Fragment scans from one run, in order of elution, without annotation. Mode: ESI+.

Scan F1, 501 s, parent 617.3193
167.0717 = 6 / 177.0314 = 4 / 179.0713 = 14 / 259.0395 = 14 / 269.1413 = 22 / 270.1447 = 4 / 275.0351 = 5 / 315.1035 = 35 / 316.1039 = 5 / 317.1809 = 7 / 331.0979 = 5 / 333.1130 = 5 / 389.1789 = 13 / 393.9796 = 4 / 455.9969 = 4 / 476.0023 = 4 / 478.0000 = 10 / 487.1809 = 6 / 540.0175 = 24 / 543.2438 = 8 / 558.0254 = 7 / 561.2540 = 12 / 562.2577 = 3 / 613.4355 = 7 / 613.9327 = 28 / 614.4435 = 22 / 615.4456 = 20 / 617.3208 = 100

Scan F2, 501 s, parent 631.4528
195.1035 = 1 / 279.2390 = 1 / 305.1622 = 2 / 319.2274 = 1 / 321.2465 = 1 / 333.1749 = 1 / 335.2210 = 3 / 337.1082 = 1 / 359.1863 = 1 / 441.3393 = 1 / 505.2982 = 1 / 589.3642 = 2 / 590.3581 = 1 / 627.9239 = 1 / 628.4263 = 7 / 628.4523 = 6 / 628.9258 = 3 / 629.4680 = 22 / 629.9219 = 2 / 631.4520 = 100

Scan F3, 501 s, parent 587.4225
104.1077 = 1 / 117.0915 = 1 / 143.0350 = 2 / 171.0322 = 1 / 189.0421 = 1 / 227.0906 = 1 / 233.0928 = 1 / 245.1027 = 1 / 261.1388 = 1 / 295.1512 = 1 / 317.1777 = 1 / 323.1534 = 2 / 379.2186 = 3 / 380.2146 = 1 / 397.2281 = 2 / 411.3670 = 1 / 505.2972 = 1 / 519.2755 = 1 / 533.2595 = 2 / 535.3135 = 1 / 553.3151 = 1 / 558.0195 = 1 / 584.3757 = 2 / 584.4291 = 4 / 584.9112 = 1 / 585.4440 = 17 / 585.8987 = 1 / 587.4240 = 100

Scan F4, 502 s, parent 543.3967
177.0546 = 1 / 189.1686 = 1 / 217.1087 = 1 / 249.1517 = 1 / 287.1553 = 1 / 333.2472 = 1 / 337.1127 = 1 / 499.3475 = 1 / 505.2973 = 1 / 540.4056 = 1 / 541.4179 = 14 / 543.3972 = 100

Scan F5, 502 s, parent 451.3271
105.0704 = 3 / 121.1036 = 5 / 135.1170 = 5 / 187.1488 = 3 / 203.1854 = 3 / 205.1256 = 3 / 407.3383 = 6 / 408.3430 = 3 / 433.3203 = 4 / 449.3039 = 8 / 449.3300 = 10 / 451.3268 = 100

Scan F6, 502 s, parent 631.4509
192.0827 = 1 / 261.1416 = 1 / 284.2716 = 1 / 305.1656 = 1 / 313.2118 = 1 / 317.2191 = 1 / 319.2000 = 1 / 319.2310 = 2 / 321.2456 = 1 / 331.1587 = 1 / 333.1724 = 1 / 335.2261 = 2 / 336.2328 = 1 / 425.3546 = 1 / 587.3439 = 1 / 589.3635 = 2 / 627.4028 = 1 / 627.4514 = 1 / 627.9413 = 1 / 628.3555 = 1 / 628.4240 = 11 / 628.9211 = 6 / 628.9974 = 1 / 629.3206 = 1 / 629.4299 = 10 / 629.4697 = 15 / 629.9189 = 2 / 631.4524 = 100

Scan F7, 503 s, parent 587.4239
157.1276 = 1 / 227.0980 = 1 / 261.1364 = 2 / 317.1797 = 1 / 397.2250 = 1 / 411.3741 = 1 / 485.3577 = 1 / 519.2701 = 1 / 527.3518 = 1 / 535.2999 = 1 / 558.0353 = 1 / 568.4636 = 1 / 584.4282 = 4 / 584.9034 = 1 / 585.3073 = 1 / 585.3951 = 4 / 585.4442 = 16 / 587.4250 = 100

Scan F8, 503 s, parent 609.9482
115.0751 = 11 / 117.0927 = 21 / 139.0759 = 10 / 157.1211 = 9 / 175.1360 = 19 / 189.1680 = 9 / 209.0576 = 11 / 215.1356 = 11 / 265.1290 = 10 / 283.2684 = 15 / 313.2058 = 10 / 317.1829 = 15 / 331.2153 = 10 / 389.2581 = 23 / 417.2402 = 10 / 447.3072 = 15 / 505.3426 = 14 / 606.4101 = 54 / 606.9085 = 62 / 607.3190 = 11 / 607.4259 = 100 / 607.9043 = 13 / 608.3209 = 12 / 608.4131 = 67

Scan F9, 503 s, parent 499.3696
90.9785 = 1 / 91.0549 = 1 / 95.0882 = 1 / 123.1207 = 1 / 135.1161 = 1 / 201.0948 = 1 / 243.1202 = 1 / 261.1126 = 1 / 455.3193 = 1 / 455.3589 = 2 / 483.3495 = 2 / 484.3565 = 1 / 496.3469 = 1 / 497.2893 = 2 / 497.3893 = 10 / 499.3697 = 100

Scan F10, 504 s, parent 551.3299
384.2118 = 3 / 384.7031 = 1 / 391.1763 = 1 / 421.2002 = 2 / 449.2601 = 6 / 450.2676 = 2 / 451.2727 = 6 / 452.2788 = 1 / 477.2549 = 9 / 478.2580 = 2 / 479.2195 = 1 / 479.2610 = 1 / 493.2479 = 3 / 493.2997 = 1 / 494.2570 = 1 / 495.2649 = 6 / 496.2697 = 2 / 509.3420 = 1 / 548.3757 = 4 / 549.3127 = 12 / 549.3843 = 5 / 549.4194 = 4 / 551.3301 = 100

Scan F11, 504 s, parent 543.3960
217.1093 = 1 / 223.0651 = 1 / 233.1165 = 1 / 235.1335 = 1 / 251.0593 = 1 / 333.2450 = 1 / 337.1105 = 1 / 505.3011 = 1 / 540.3607 = 1 / 540.4078 = 2 / 541.3074 = 1 / 541.3630 = 2 / 541.4164 = 11 / 543.3975 = 100

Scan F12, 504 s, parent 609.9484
117.0935 = 22 / 118.0947 = 9 / 147.0843 = 10 / 167.1149 = 9 / 177.1663 = 8 / 180.9905 = 10 / 215.1287 = 14 / 313.2039 = 10 / 317.1790 = 17 / 331.2234 = 9 / 389.2567 = 13 / 447.3026 = 21 / 541.3027 = 16 / 542.3098 = 13 / 559.3146 = 9 / 563.3876 = 15 / 606.4105 = 51 / 606.9122 = 53 / 607.4170 = 100 / 607.9016 = 26 / 608.4158 = 72

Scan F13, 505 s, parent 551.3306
177.1165 = 1 / 217.1010 = 1 / 223.0686 = 1 / 331.2267 = 1 / 381.2804 = 1 / 384.2154 = 2 / 385.2158 = 1 / 393.1929 = 2 / 395.2122 = 1 / 421.1897 = 2 / 449.2578 = 8 / 450.2643 = 2 / 451.2721 = 5 / 452.2809 = 2 / 477.2550 = 11 / 478.2567 = 3 / 493.2483 = 2 / 495.2662 = 4 / 496.2649 = 1 / 507.3512 = 1 / 509.3318 = 1 / 519.3144 = 1 / 548.3713 = 3 / 549.3188 = 5 / 549.3791 = 5 / 551.3301 = 100

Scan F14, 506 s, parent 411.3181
81.0716 = 5 / 121.1039 = 7 / 135.1156 = 5 / 147.1191 = 8 / 191.1103 = 5 / 324.2854 = 10 / 409.3368 = 6 / 411.3165 = 100

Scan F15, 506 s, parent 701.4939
226.9571 = 1 / 309.2826 = 1 / 365.1452 = 1 / 401.2400 = 1 / 499.2794 = 1 / 697.9796 = 1 / 698.4318 = 1 / 698.4928 = 2 / 699.3644 = 1 / 699.4656 = 5 / 701.4947 = 100

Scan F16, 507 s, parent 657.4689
155.1117 = 1 / 310.2927 = 1 / 485.3587 = 1 / 589.3689 = 1 / 611.4199 = 1 / 611.9260 = 1 / 653.8972 = 1 / 653.9401 = 1 / 654.4212 = 1 / 654.4591 = 2 / 654.9189 = 1 / 655.4441 = 4 / 655.9395 = 1 / 657.4681 = 100

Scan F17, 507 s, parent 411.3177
105.0725 = 3 / 133.0981 = 3 / 409.3168 = 4 / 411.3162 = 100

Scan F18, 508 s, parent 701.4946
226.9548 = 1 / 310.2920 = 1 / 365.1378 = 1 / 625.3633 = 1 / 697.9789 = 1 / 698.4096 = 1 / 698.4797 = 2 / 699.4705 = 4 / 699.9647 = 1 / 701.4947 = 100

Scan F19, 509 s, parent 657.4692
589.3597 = 1 / 611.4243 = 1 / 654.3739 = 1 / 654.4564 = 2 / 654.9434 = 1 / 655.4458 = 3 / 657.4678 = 100

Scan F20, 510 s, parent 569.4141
139.1148 = 1 / 158.9645 = 2 / 226.9543 = 2 / 287.1549 = 1 / 363.1826 = 1 / 443.3517 = 1 / 465.2586 = 1 / 566.3499 = 2 / 566.4184 = 1 / 567.2874 = 1 / 567.3312 = 2 / 567.3817 = 6 / 567.4294 = 4 / 567.8809 = 1 / 569.4136 = 100

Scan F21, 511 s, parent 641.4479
99.0829 = 1 / 157.1277 = 1 / 211.0942 = 1 / 305.1627 = 5 / 306.1715 = 1 / 317.1773 = 1 / 325.2001 = 1 / 337.1112 = 2 / 389.2635 = 1 / 447.2963 = 1 / 529.3951 = 1 / 630.4338 = 1 / 638.3593 = 1 / 638.4270 = 3 / 638.9307 = 2 / 639.4508 = 7 / 639.9098 = 1 / 641.4489 = 100

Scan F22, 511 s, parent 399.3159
149.1330 = 3 / 397.2946 = 10 / 397.3322 = 7 / 399.3158 = 100

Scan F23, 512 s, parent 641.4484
117.0932 = 1 / 175.1388 = 1 / 211.0958 = 1 / 305.1646 = 3 / 325.2048 = 1 / 337.1104 = 1 / 505.3513 = 1 / 638.4326 = 2 / 638.9252 = 1 / 639.4485 = 4 / 639.9318 = 1 / 641.4487 = 100

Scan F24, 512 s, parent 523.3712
109.1027 = 2 / 123.1180 = 2 / 137.0949 = 1 / 203.1845 = 1 / 209.0823 = 10 / 211.0973 = 14 / 212.1046 = 2 / 222.9180 = 1 / 265.1060 = 2 / 267.1210 = 5 / 309.2838 = 4 / 313.2811 = 10 / 314.2820 = 2 / 335.2630 = 1 / 480.3589 = 1 / 491.3255 = 1 / 520.3025 = 1 / 520.3741 = 3 / 521.3544 = 39 / 523.3696 = 100

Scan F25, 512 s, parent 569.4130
123.1185 = 1 / 226.9544 = 2 / 287.1568 = 1 / 322.8745 = 1 / 566.3952 = 1 / 567.3244 = 1 / 567.3934 = 5 / 567.8884 = 1 / 569.4131 = 100

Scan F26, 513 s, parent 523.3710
175.1527 = 2 / 209.0796 = 5 / 211.0985 = 11 / 265.1117 = 1 / 267.1245 = 6 / 309.2852 = 2 / 310.2896 = 2 / 313.2794 = 9 / 314.2844 = 2 / 479.3478 = 2 / 483.3572 = 1 / 520.3728 = 4 / 521.2627 = 2 / 521.3546 = 63 / 523.3690 = 100

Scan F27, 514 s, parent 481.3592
97.1016 = 2 / 109.1037 = 2 / 123.0845 = 1 / 125.0976 = 4 / 171.1029 = 2 / 189.1172 = 2 / 478.3461 = 5 / 478.4125 = 7 / 479.3412 = 8 / 479.4167 = 4 / 481.3577 = 100

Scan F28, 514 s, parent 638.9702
117.0918 = 36 / 157.1082 = 16 / 157.1229 = 19 / 175.1358 = 35 / 186.1272 = 14 / 305.1621 = 32 / 313.2017 = 20 / 325.2041 = 15 / 337.1078 = 21 / 389.2563 = 21 / 447.3008 = 33 / 505.3506 = 24 / 563.3829 = 17 / 621.4278 = 16 / 635.4255 = 46 / 635.4987 = 43 / 636.1216 = 12 / 636.4212 = 35 / 636.4921 = 33 / 637.4464 = 100

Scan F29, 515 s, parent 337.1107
159.0033 = 3 / 335.1928 = 13 / 337.1105 = 100

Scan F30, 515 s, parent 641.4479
117.0919 = 1 / 305.1619 = 1 / 389.2551 = 1 / 638.4342 = 1 / 638.9234 = 1 / 639.4471 = 2 / 641.4480 = 100

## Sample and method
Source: Homo sapiens
MS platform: impact
Study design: Fecal metabolomics of children and adolescents with type 1 diabetes compared with healthy controls. Stool extracts were analysed by untargeted LC-MS/MS, with solvent, resuspension and no-injection blanks and standard mixes as controls.
Material: feces
Method: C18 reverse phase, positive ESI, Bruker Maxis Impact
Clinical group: healthy
Extract: methanol-water (1:1)
Project: SEED Grants - - Fecal
Keywords: GNPS, SEED Grants, Metabolomics, Fecal
Repository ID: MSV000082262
